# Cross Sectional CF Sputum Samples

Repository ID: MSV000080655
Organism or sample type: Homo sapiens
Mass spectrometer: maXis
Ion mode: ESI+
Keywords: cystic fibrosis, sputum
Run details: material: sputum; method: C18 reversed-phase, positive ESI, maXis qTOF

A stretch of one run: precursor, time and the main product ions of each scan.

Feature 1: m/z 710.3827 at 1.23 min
710.3823: 1000
496.2475: 653
267.1045: 394
460.2293: 333
240.1322: 330
461.2228: 275
708.3553: 222
215.1386: 219
219.0807: 193
497.2539: 188

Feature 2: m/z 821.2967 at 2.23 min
635.1942: 1000
334.1395: 800
821.2985: 661
617.1833: 520
470.1447: 425
392.1161: 406
359.1193: 352
187.1074: 341
636.1941: 339
489.1595: 326

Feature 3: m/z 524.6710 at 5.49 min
160.0411: 1000
333.0882: 459
106.0642: 333
114.0380: 223
335.1128: 207
381.1428: 173
126.0364: 167
191.0778: 161
439.2271: 152
217.0638: 150

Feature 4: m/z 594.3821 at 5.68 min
594.3823: 1000
121.1044: 181
120.0780: 163
129.0966: 153
254.1562: 153
475.8910: 153
227.1764: 146
213.0831: 144
280.1883: 144
569.1469: 144

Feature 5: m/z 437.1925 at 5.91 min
437.1913: 1000
219.1734: 135
244.2683: 126
158.0652: 124
163.0855: 119
412.0638: 115
109.0889: 113
131.0919: 110
303.1165: 110
129.1034: 106

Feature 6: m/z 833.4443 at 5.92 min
437.1945: 1000
438.1942: 301
259.0995: 127
267.1307: 114
203.1055: 102
456.7763: 98
437.2439: 94
429.2111: 91
362.9313: 90
484.3189: 85

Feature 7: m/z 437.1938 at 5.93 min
437.1917: 1000
292.1837: 134
362.7840: 133
303.1184: 129
134.9991: 125
207.1047: 122
209.1264: 116
173.0163: 114
298.2634: 112
214.9009: 110

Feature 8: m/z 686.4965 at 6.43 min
272.2944: 1000
273.2962: 539
542.3279: 205
483.2495: 170
272.3424: 164
452.2925: 117
360.7798: 113
235.0945: 111
125.0987: 105
484.2541: 105

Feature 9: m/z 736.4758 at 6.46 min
437.1927: 1000
184.0724: 952
438.1956: 401
185.0741: 227
734.5884: 123
326.1731: 111
542.3091: 111
334.0365: 95
179.1542: 94
543.3389: 92

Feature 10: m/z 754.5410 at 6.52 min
437.1924: 1000
338.3049: 466
754.5417: 440
438.1931: 365
495.3499: 197
337.1010: 176
339.3054: 176
382.2703: 157
184.0726: 115
624.4258: 95

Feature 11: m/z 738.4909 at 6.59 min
437.1921: 1000
438.1965: 258
184.0739: 199
736.5587: 57
316.3156: 39
324.2840: 39
347.2148: 36
325.2936: 34
173.9588: 33
101.0698: 31

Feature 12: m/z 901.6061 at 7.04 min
464.3140: 1000
438.2979: 921
465.3193: 385
439.3016: 246
544.3365: 186
447.3034: 143
310.3088: 137
466.3256: 134
292.3004: 129
627.5300: 126

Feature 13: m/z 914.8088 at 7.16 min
464.3144: 1000
452.3115: 718
465.3188: 269
544.3361: 237
466.3230: 227
453.3164: 202
491.1069: 177
592.2805: 175
458.2137: 170
529.3121: 170

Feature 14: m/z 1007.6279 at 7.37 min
482.3235: 1000
524.3680: 330
483.3274: 291
526.2886: 280
184.0717: 201
341.3033: 197
525.3704: 171
464.3123: 158
527.2884: 149
504.3026: 116

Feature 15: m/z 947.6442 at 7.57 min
482.3223: 1000
466.3284: 877
483.3262: 484
488.3052: 331
467.3278: 323
341.3019: 316
464.3114: 229
573.3771: 194
572.3730: 176
104.1139: 150

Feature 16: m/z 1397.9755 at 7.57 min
466.3296: 1000
467.3311: 245
931.6478: 239
932.6523: 121
468.3388: 78
933.6660: 54
550.3832: 29
469.3470: 28
934.6580: 21

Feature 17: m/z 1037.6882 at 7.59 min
572.3663: 1000
573.3708: 360
513.2832: 147
546.3517: 135
574.3770: 124
510.2810: 117
104.1062: 115
550.3817: 108
511.4099: 89
468.3327: 76

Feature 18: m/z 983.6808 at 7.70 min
492.3432: 1000
493.3461: 476
514.3211: 260
488.3116: 190
532.3745: 117
536.2979: 106
494.3558: 99
489.3152: 88
466.3277: 78
515.3282: 78

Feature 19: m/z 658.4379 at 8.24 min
184.0720: 1000
475.3734: 277
599.3646: 231
476.3840: 179
600.3732: 155
215.1338: 146
318.1069: 133
453.3921: 130
162.0108: 123
98.0686: 119

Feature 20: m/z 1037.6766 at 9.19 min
492.4790: 1000
204.0879: 884
493.4754: 317
186.0710: 288
126.0567: 242
534.4784: 212
816.5807: 193
654.5219: 187
264.2626: 174
510.4816: 156

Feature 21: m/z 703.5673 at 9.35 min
184.0733: 1000
339.2867: 396
561.5278: 110
279.2669: 104
313.2737: 93
340.2924: 93
185.0706: 88
364.2634: 76
564.5435: 54
97.1043: 52

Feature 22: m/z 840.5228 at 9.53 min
184.0720: 1000
782.5561: 677
185.0755: 370
146.9815: 241
723.4887: 210
264.2824: 200
783.5636: 198
654.4747: 191
98.9802: 182
89.0814: 167

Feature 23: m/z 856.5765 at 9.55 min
856.5724: 1000
184.0725: 472
852.6761: 114
577.5214: 100
305.9798: 99
283.0194: 68
204.0350: 67
156.8207: 66
727.4921: 63
317.2605: 61

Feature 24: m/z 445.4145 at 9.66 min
445.4130: 1000
136.0983: 124
443.3308: 64
443.3983: 61
110.0963: 60
123.0816: 53
149.1072: 53
250.2077: 53
429.8548: 53
85.0402: 50

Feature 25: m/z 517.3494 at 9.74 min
361.1939: 1000
417.2558: 738
517.3488: 604
305.1277: 354
418.2607: 302
496.3074: 236
362.2009: 198
361.8503: 139
140.1405: 132
149.1382: 126

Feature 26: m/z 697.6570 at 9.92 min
360.3226: 1000
361.3239: 337
362.3260: 229
695.4924: 173
184.0759: 156
391.2437: 117
612.4240: 99
175.1355: 95
218.9324: 93
360.4139: 89

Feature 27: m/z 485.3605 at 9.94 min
485.3579: 1000
326.2876: 154
268.2922: 151
483.3509: 150
89.0590: 98
141.1090: 90
204.1913: 86
283.1715: 86
336.3555: 86
116.0483: 84

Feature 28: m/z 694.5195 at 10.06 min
694.5208: 1000
184.0752: 147
341.3133: 114
691.4662: 114
255.1778: 96
204.1258: 91
264.2340: 90
340.1244: 90
359.1353: 89
411.1082: 89

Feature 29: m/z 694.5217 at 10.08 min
694.5173: 1000
514.4758: 220
184.0701: 218
316.1883: 183
135.0060: 176
180.1428: 165
224.0236: 153
296.8950: 153
333.2026: 151
86.0992: 148

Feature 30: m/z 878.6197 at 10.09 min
536.5015: 1000
537.5045: 624
808.5880: 462
518.4954: 437
282.2801: 352
556.5302: 292
557.5311: 285
264.2726: 276
265.2715: 269
506.5045: 269

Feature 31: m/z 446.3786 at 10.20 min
446.3791: 1000
136.1008: 224
137.0556: 220
166.0701: 211
135.0799: 197
417.3797: 168
399.3556: 159
184.8925: 156
96.0671: 147
192.1564: 145

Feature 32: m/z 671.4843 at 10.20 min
669.4625: 1000
671.4807: 304
264.2672: 299
236.2366: 281
339.2965: 190
98.0215: 162
510.7628: 141
249.1801: 133
532.3947: 131
195.1524: 129

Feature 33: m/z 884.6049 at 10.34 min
884.6128: 1000
882.4786: 162
603.2701: 145
435.9104: 133
824.6191: 129
378.1385: 127
556.5323: 127
757.5312: 127
496.1654: 125
783.7573: 125

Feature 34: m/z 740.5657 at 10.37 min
740.5602: 1000
339.2859: 170
184.0747: 165
403.2459: 159
558.4813: 152
108.0885: 134
537.5126: 128
551.4093: 128
241.1069: 125
271.2210: 123

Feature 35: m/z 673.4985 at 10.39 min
673.4967: 1000
671.4872: 242
119.0880: 240
109.1013: 227
333.2036: 198
391.2418: 190
274.1289: 183
104.1019: 179
335.2135: 168
331.1906: 159

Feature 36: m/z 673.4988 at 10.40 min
673.4982: 1000
335.2180: 209
671.4824: 204
670.4716: 130
421.2305: 127
333.2006: 126
184.0740: 125
161.1292: 105
361.2749: 105
109.1056: 95

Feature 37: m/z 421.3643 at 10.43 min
181.1129: 1000
111.1144: 848
343.7898: 820
307.1381: 778
348.3569: 764
380.3921: 736
381.8385: 736
336.6508: 708
337.2347: 708
214.2603: 694

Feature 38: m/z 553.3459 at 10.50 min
550.6297: 1000
497.2822: 668
551.6331: 668
441.2158: 385
498.2836: 370
282.2784: 156
338.2480: 133
443.2300: 119
210.0887: 117
474.4120: 117

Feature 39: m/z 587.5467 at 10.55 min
587.5498: 1000
585.4758: 99
91.0700: 55
147.0430: 49
428.4337: 49
233.0601: 47
193.0808: 46
558.8798: 46
339.1796: 46
310.3201: 45

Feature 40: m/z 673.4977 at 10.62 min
673.4955: 1000
671.4818: 348
669.9747: 231
339.2863: 161
391.2388: 157
635.3221: 135
637.4484: 127
184.0700: 125
278.1922: 125
340.2918: 125

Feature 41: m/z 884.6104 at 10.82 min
884.6096: 1000
216.9220: 82
264.2652: 76
642.4757: 73
289.2426: 71
605.4754: 70
437.2123: 68
808.5618: 68
827.1288: 67
343.7764: 65

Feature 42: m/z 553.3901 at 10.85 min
313.1809: 1000
553.3883: 477
314.1828: 367
550.6323: 335
551.6318: 296
263.2000: 226
264.2741: 148
315.1833: 112
309.2807: 93
124.0940: 84

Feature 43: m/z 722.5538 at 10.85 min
722.5557: 1000
108.0867: 97
184.0748: 57
377.2655: 52
655.4888: 44
171.0249: 42
715.9321: 41
681.5630: 40
87.0428: 39
657.5167: 38

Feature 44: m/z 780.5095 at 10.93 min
722.5489: 1000
723.5623: 494
599.4979: 201
146.9899: 179
724.5628: 143
723.4866: 137
600.5035: 132
93.0689: 125
577.5056: 125
184.0746: 119

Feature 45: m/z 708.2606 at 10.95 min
667.2355: 1000
669.2318: 639
668.2386: 535
670.2366: 249
705.5129: 207
278.1925: 184
651.2020: 135
667.3350: 135
685.2411: 132
708.2642: 117

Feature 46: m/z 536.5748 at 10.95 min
536.5718: 1000
283.2849: 181
284.2924: 146
299.3013: 145
282.2734: 138
328.3214: 69
374.4169: 69
456.7602: 67
322.3408: 66
516.4354: 66

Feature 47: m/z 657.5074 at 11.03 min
657.5024: 1000
655.4918: 664
319.2269: 280
343.2215: 176
599.4106: 136
233.0247: 129
209.0814: 121
544.3945: 111
121.1052: 109
104.0132: 107

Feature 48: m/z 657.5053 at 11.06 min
657.5035: 1000
216.9254: 320
655.4895: 288
306.9335: 171
337.2727: 167
342.2151: 163
654.4869: 159
149.0947: 149
339.2850: 143
226.9469: 139

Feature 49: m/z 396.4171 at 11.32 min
396.4156: 1000
135.0021: 306
158.9687: 245
394.2153: 228
144.1332: 179
214.1784: 166
366.9032: 164
394.4002: 164
77.8969: 144
190.0183: 140

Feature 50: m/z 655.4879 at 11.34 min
655.4887: 1000
317.2097: 445
653.4737: 236
318.2114: 219
532.4675: 191
337.2675: 134
104.0128: 130
495.2659: 130
551.3260: 127
339.2880: 113

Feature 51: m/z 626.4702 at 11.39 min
495.2631: 1000
558.4846: 857
496.2694: 671
551.3223: 533
607.3917: 464
439.1956: 420
383.1421: 286
552.3292: 260
521.5913: 155
560.4294: 144

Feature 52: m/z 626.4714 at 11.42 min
558.4803: 1000
495.2643: 607
551.3266: 533
552.3304: 474
559.4816: 353
440.2083: 296
496.2757: 294
607.3961: 233
313.2706: 230
559.4413: 211

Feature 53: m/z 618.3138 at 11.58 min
333.0690: 1000
521.2228: 814
335.0655: 478
522.2247: 427
523.2227: 391
315.0593: 212
615.5764: 179
461.1983: 153
199.1217: 143
558.4982: 143

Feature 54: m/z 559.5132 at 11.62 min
559.5178: 1000
158.9666: 332
358.9439: 239
421.2473: 211
175.0358: 205
176.0762: 196
186.0258: 196
252.2684: 193
371.1967: 193
125.0945: 180

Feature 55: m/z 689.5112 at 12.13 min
689.5127: 1000
337.2741: 167
387.2846: 160
353.2449: 124
184.0677: 121
117.0742: 116
135.0039: 110
686.5356: 110
239.1736: 101
85.0273: 94

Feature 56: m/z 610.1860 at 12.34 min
355.0718: 1000
356.0698: 604
239.0941: 583
149.0451: 351
285.0087: 268
299.0629: 170
167.0551: 162
339.2904: 156
419.9940: 146
357.0693: 144

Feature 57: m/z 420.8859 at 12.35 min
90.9779: 1000
158.9609: 931
218.9184: 818
216.9217: 774
180.9903: 704
200.2260: 696
176.0713: 574
393.1877: 557
288.0807: 522
201.2399: 513

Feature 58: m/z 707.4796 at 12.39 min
639.4930: 1000
640.4910: 334
641.4974: 267
373.2404: 121
549.3196: 114
286.1844: 112
333.1873: 112
229.1959: 109
315.2631: 109
381.0114: 104

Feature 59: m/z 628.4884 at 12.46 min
560.5010: 1000
561.5085: 658
562.5146: 247
346.1985: 146
559.3848: 137
433.8094: 131
257.9078: 124
177.1094: 114
345.1304: 114
583.0345: 114

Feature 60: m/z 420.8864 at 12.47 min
200.2017: 1000
419.2722: 864
216.9243: 827
321.1419: 646
158.9648: 582
180.9944: 582
286.1476: 555
378.2011: 555
333.2468: 545
156.1400: 536

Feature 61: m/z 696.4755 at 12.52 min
560.5004: 1000
561.5030: 630
639.4881: 259
560.5721: 134
352.9044: 114
469.2851: 105
83.8947: 100
562.4993: 98
464.0117: 95
132.9860: 92

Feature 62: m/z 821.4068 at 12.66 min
685.4348: 1000
686.4335: 574
687.4485: 334
162.1043: 251
158.1218: 169
163.1056: 156
154.1286: 110
165.1158: 110
686.5856: 110
158.1526: 109

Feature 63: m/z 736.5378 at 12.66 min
184.0728: 1000
663.4464: 346
164.0056: 266
185.0745: 256
607.3943: 256
367.2306: 235
664.4547: 221
269.2469: 218
497.3773: 211
104.1079: 208

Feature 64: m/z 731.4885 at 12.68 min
687.4406: 1000
686.4366: 800
184.0741: 301
688.4503: 242
560.4921: 229
665.5096: 196
685.4248: 192
614.4886: 174
215.1630: 163
688.5274: 157

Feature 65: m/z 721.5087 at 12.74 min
685.4393: 1000
607.3903: 511
495.2627: 421
663.4574: 402
551.3267: 352
552.3193: 307
608.3958: 198
184.0751: 163
208.9002: 155
587.5021: 150

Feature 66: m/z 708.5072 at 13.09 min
607.3907: 1000
663.4534: 585
551.3285: 412
608.3925: 388
495.2620: 338
552.3302: 323
639.4908: 215
664.4575: 193
705.5511: 182
225.8754: 156
